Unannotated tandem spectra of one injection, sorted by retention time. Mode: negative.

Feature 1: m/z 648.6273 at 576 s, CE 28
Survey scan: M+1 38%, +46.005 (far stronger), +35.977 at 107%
m/z Relative
237.2227 0.229
263.2383 0.121
349.3485 0.232
366.3751 0.149
367.3582 0.099
392.3910 0.760
393.3942 0.073
408.3858 0.084
618.6202 0.073
648.6308 1.000

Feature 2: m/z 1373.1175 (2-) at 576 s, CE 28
m/z Relative
279.2333 1.000
280.2366 0.144
281.2480 0.036
415.2262 0.095
723.4799 0.385
723.9810 0.333
724.4826 0.137
1048.8047 0.026

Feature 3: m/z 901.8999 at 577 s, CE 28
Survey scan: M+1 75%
m/z Relative
73.0290 0.081
78.9587 0.040
168.0435 0.049
300.9774 0.096
841.6928 0.080
841.8635 0.043
843.8546 0.621
844.8557 0.139
883.8824 0.198
901.8936 1.000

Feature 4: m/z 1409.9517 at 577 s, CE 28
m/z Relative
152.9960 0.448
241.2176 0.379
253.2169 0.070
279.2334 1.000
280.2367 0.066
300.9498 0.111
415.2264 0.087
759.7599 0.139
760.7645 0.055
1409.9517 0.803

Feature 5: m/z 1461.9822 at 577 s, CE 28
m/z Relative
152.9960 0.426
267.2323 0.073
279.2333 1.000
280.2369 0.064
293.2500 0.120
305.2473 0.056
415.2244 0.090
695.4565 0.037
709.4811 0.057
1461.9780 0.704

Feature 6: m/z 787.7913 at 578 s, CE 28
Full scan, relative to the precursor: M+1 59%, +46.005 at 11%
m/z Relative
58.9249 0.032
130.8870 0.033
139.0076 0.045
281.2500 0.093
300.9663 0.161
407.9038 0.041
421.8763 0.038
507.5163 0.037
729.0397 0.045
787.7916 1.000

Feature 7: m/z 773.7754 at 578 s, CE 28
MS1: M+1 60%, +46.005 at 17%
m/z Relative
96.1006 0.039
217.1404 0.067
249.8007 0.043
380.0428 0.043
527.4111 0.049
610.4448 0.046
741.6130 0.049
773.7772 1.000

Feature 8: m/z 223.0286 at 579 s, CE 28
m/z Relative
52.9776 0.012
59.0400 0.012
86.0848 0.013
137.8603 0.013
154.0537 0.013
177.1287 0.016
181.1213 0.016
214.0605 0.014
217.2191 0.022
223.0288 1.000

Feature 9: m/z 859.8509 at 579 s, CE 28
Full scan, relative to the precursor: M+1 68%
m/z Relative
78.9587 0.380
168.0435 0.423
255.2327 0.040
300.9398 0.057
300.9809 0.107
402.0738 0.042
799.6713 0.717
800.6737 0.216
813.8311 0.072
859.8504 1.000

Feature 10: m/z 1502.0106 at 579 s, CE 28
m/z Relative
152.9961 0.471
279.2333 1.000
280.2363 0.080
281.2485 0.076
305.2493 0.247
307.2650 0.249
415.2264 0.098
433.2369 0.055
721.4736 0.030
1502.0123 0.837

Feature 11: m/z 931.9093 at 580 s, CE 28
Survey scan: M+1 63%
m/z Relative
217.2167 0.065
801.8071 0.070
843.8487 0.188
844.8517 0.047
857.8713 0.039
871.8735 0.068
885.9011 0.064
897.9113 0.052
913.8937 0.126
931.9010 1.000

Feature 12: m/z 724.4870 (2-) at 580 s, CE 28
m/z Relative
152.9961 0.120
279.2333 1.000
280.2371 0.138
281.2490 0.392
282.2524 0.054
300.9774 0.027
415.2263 0.088
724.4884 0.274
1169.7432 0.035
1170.7426 0.023

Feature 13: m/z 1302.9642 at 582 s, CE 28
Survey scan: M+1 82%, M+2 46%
m/z Relative
152.9959 0.026
229.1957 0.034
255.2334 0.519
256.2360 0.021
283.2432 0.146
300.9621 0.029
327.2339 0.203
736.4946 0.015
992.7343 0.023
1302.9634 1.000

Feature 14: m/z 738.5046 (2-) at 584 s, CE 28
m/z Relative
152.9962 0.154
255.2337 0.118
279.2334 1.000
280.2370 0.133
281.2492 0.376
303.2343 0.161
307.2649 0.353
309.2812 0.147
415.2267 0.086
738.5057 0.490

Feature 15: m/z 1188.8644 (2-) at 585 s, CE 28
m/z Relative
279.2334 0.990
280.2369 0.157
281.2490 1.000
282.2522 0.173
415.2256 0.120
712.9916 0.066
725.4954 0.459
725.9977 0.417
726.4962 0.141
739.0098 0.073

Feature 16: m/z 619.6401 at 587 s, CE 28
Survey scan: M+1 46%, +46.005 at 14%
m/z Relative
69.9758 0.017
120.9204 0.020
124.9861 0.015
212.0173 0.019
240.1795 0.015
300.9764 0.078
361.6514 0.019
432.5238 0.020
469.9908 0.020
619.6406 1.000

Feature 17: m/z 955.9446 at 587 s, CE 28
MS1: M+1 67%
m/z Relative
137.8327 0.019
300.9334 0.029
300.9748 0.150
911.9521 0.072
937.9160 0.028
955.9437 1.000

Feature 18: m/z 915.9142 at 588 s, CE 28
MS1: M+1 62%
m/z Relative
300.9552 0.018
695.6428 0.012
853.9157 0.016
897.9035 0.071
915.9116 1.000

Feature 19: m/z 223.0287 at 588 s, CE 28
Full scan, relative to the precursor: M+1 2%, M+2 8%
m/z Relative
179.1083 0.017
181.1236 0.015
206.9973 0.017
216.8591 0.024
223.0285 1.000

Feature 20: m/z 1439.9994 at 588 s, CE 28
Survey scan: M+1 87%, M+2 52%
m/z Relative
152.9961 0.595
217.2111 0.056
255.2327 0.153
267.2321 0.151
269.2488 0.227
279.2331 0.759
280.2373 0.056
281.2488 0.426
415.2266 0.068
1439.9987 1.000

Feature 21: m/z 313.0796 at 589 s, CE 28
m/z Relative
74.9903 0.098
75.0083 0.052
91.0224 1.000
93.0016 0.059
213.8683 0.038
255.2320 0.020
297.0462 0.050

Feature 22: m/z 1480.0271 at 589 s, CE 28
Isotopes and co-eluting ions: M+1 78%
m/z Relative
152.9961 0.517
279.2333 0.995
280.2371 0.085
281.2488 0.370
307.2641 0.090
309.2808 0.211
415.2257 0.096
433.2388 0.054
697.4824 0.034
1480.0276 1.000

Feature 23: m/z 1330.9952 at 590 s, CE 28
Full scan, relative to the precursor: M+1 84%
m/z Relative
246.7640 0.030
255.2325 0.084
272.7321 0.026
281.2496 0.053
283.2677 0.455
300.9583 0.104
327.2347 0.182
681.6525 0.031
1330.9919 1.000

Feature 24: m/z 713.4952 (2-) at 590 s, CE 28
m/z Relative
152.9960 0.174
255.2332 0.457
256.2369 0.046
279.2332 0.431
280.2379 0.066
281.2491 1.000
282.2527 0.137
391.2251 0.057
713.4953 0.334
1145.7437 0.043

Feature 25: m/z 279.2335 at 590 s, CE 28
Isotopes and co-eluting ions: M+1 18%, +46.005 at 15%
m/z Relative
214.8231 0.034
279.2335 1.000

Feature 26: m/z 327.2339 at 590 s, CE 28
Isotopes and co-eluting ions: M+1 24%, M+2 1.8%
m/z Relative
59.0143 0.324
89.8599 0.128
281.2493 0.608
283.2424 1.000
300.9446 0.624
300.9882 0.469
309.2447 0.281

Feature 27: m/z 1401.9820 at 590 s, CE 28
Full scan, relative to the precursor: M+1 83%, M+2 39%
m/z Relative
152.9962 0.399
253.2179 0.047
255.2332 1.000
256.2353 0.034
279.2332 0.208
281.2491 0.260
391.2264 0.142
409.2371 0.059
673.4852 0.032
1401.9812 0.730

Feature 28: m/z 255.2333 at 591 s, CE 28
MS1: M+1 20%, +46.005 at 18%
m/z Relative
123.0818 0.016
255.2331 1.000

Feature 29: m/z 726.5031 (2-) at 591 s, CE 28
m/z Relative
152.9964 0.194
255.2332 0.227
279.2332 0.754
280.2365 0.125
281.2492 1.000
282.2524 0.162
283.2649 0.136
307.2651 0.237
415.2256 0.076
726.5027 0.494

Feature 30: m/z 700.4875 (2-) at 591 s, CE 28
m/z Relative
152.9962 0.200
217.2114 0.048
255.2332 1.000
256.2372 0.138
279.2335 0.548
280.2372 0.070
281.2490 0.679
282.2523 0.070
391.2270 0.116
700.4874 0.388

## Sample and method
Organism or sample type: Mus musculus
Acquired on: Thermo Q Exactive HF hybrid Orbitrap
Preparation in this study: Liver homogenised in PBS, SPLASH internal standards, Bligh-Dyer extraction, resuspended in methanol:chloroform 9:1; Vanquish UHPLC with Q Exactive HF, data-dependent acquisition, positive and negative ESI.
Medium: standard chow diet
Material: liver
Dataset: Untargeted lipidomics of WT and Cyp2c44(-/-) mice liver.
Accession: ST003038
